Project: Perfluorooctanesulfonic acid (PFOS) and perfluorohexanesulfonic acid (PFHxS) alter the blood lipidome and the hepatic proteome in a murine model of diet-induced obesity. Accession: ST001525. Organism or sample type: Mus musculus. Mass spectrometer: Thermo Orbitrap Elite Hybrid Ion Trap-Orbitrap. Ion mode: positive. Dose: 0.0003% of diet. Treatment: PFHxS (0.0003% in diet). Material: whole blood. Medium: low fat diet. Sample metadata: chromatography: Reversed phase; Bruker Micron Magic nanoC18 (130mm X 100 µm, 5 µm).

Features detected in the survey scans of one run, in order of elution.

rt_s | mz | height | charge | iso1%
3001 | 698.059 | 1.4e4 | - | -
3001 | 760.200 | 1.3e4 | - | -
3005 | 913.192 | 2.0e4 | - | -
3005 | 401.021 | 2.0e4 | - | -
3005 | 1082.380 | 1.8e4 | 1 | 97
3005 | 1135.248 | 1.7e4 | - | -
3005 | 910.255 | 1.7e4 | - | -
3005 | 1138.248 | 1.7e4 | - | -
3005 | 1232.419 | 1.6e4 | - | -
3005 | 384.334 | 1.5e4 | - | -
3005 | 509.503 | 1.4e4 | - | -
3005 | 1024.216 | 1.3e4 | - | -
3009 | 603.139 | 1.6e4 | - | -
3013 | 766.212 | 1.3e4 | - | -
3017 | 804.261 | 1.2e4 | - | -
3017 | 419.038 | 1.0e4 | - | -
3021 | 509.098 | 2.1e4 | - | -
3021 | 604.176 | 1.7e4 | - | -
3021 | 860.324 | 1.7e4 | - | -
3021 | 836.197 | 1.5e4 | - | -
3021 | 980.276 | 1.5e4 | 1 | 99
3021 | 765.212 | 1.4e4 | - | -
3021 | 686.181 | 1.4e4 | - | -
3021 | 832.293 | 1.4e4 | - | -
3021 | 354.337 | 1.4e4 | - | -
3021 | 1131.294 | 1.3e4 | - | -
3021 | 818.257 | 1.1e4 | - | -
3025 | 488.082 | 1.4e4 | - | -
3029 | 790.245 | 1.9e4 | 1 | 63
3029 | 354.347 | 1.2e4 | - | -
3033 | 932.201 | 1.9e4 | - | -
3033 | 504.594 | 1.2e4 | - | -
3033 | 806.166 | 1.2e4 | - | -
3036 | 471.104 | 8.1e3 | - | -
3048 | 745.592 | 1.9e4 | - | -
3048 | 806.567 | 1.7e4 | 1 | 49
3048 | 933.199 | 1.7e4 | - | -
3048 | 812.615 | 1.5e4 | 1 | 59
3048 | 798.598 | 1.0e4 | - | -
3048 | 788.521 | 9.2e3 | - | -
3052 | 772.585 | 1.4e4 | - | -
3052 | 746.605 | 1.3e4 | 1 | 65
3052 | 917.160 | 1.1e4 | - | -
3052 | 521.359 | 8.6e3 | - | -
3052 | 415.357 | 8.6e3 | - | -
3052 | 754.616 | 8.2e3 | - | -
3052 | 744.553 | 6.8e3 | - | -
3052 | 485.113 | 6.4e3 | - | -
3057 | 770.606 | 1.5e4 | - | -
3057 | 764.521 | 9.6e3 | - | -
3057 | 455.350 | 8.1e3 | - | -
3057 | 814.557 | 7.4e3 | - | -
3061 | 785.587 | 1.0e4 | - | -
3061 | 752.557 | 8.1e3 | - | -
3061 | 441.298 | 5.9e3 | - | -
3061 | 647.201 | 4.5e3 | - | -
3065 | 780.551 | 1.6e4 | - | -
3065 | 578.344 | 6.2e3 | - | -
3065 | 437.325 | 4.8e3 | - | -
3069 | 480.309 | 8.3e3 | - | -
3069 | 718.537 | 5.4e3 | - | -
3069 | 720.580 | 4.7e3 | - | -
3069 | 484.077 | 3.9e3 | - | -
3069 | 774.564 | 3.7e3 | - | -
3073 | 790.557 | 1.7e4 | 1 | 53
3073 | 381.297 | 1.1e4 | - | -
3073 | 706.536 | 9.6e3 | - | -
3073 | 762.527 | 8.3e3 | - | -
3073 | 675.541 | 7.5e3 | - | -
3073 | 773.588 | 6.8e3 | - | -
3073 | 393.297 | 6.5e3 | - | -
3073 | 811.666 | 5.9e3 | - | -
3073 | 689.229 | 5.1e3 | - | -
3073 | 803.241 | 3.7e3 | - | -
3073 | 551.502 | 3.4e3 | - | -
3077 | 753.612 | 1.6e4 | - | -
3077 | 756.551 | 1.3e4 | 1 | 44
3077 | 768.552 | 1.3e4 | - | -
3077 | 731.605 | 1.0e4 | - | -
3077 | 776.579 | 9.4e3 | - | -
3077 | 542.320 | 9.3e3 | - | -
3077 | 399.326 | 8.9e3 | - | -
3077 | 804.549 | 8.2e3 | - | -
3077 | 524.370 | 7.5e3 | - | -
3077 | 725.555 | 7.3e3 | - | -
3077 | 748.575 | 6.2e3 | - | -
3077 | 812.539 | 5.5e3 | - | -
3077 | 794.566 | 5.2e3 | - | -
3077 | 766.537 | 4.5e3 | - | -
3077 | 766.571 | 4.1e3 | - | -
3081 | 516.305 | 8.4e3 | - | -
3081 | 353.267 | 7.4e3 | - | -
3081 | 918.539 | 3.1e3 | - | -
3081 | 546.354 | 3.1e3 | - | -
3094 | 364.261 | 5.0e3 | - | -
3098 | 392.292 | 8.0e3 | - | -
3098 | 371.162 | 5.7e3 | - | -
3098 | 385.379 | 4.6e3 | - | -
3098 | 385.178 | 3.8e3 | - | -
3098 | 622.513 | 3.5e3 | - | -
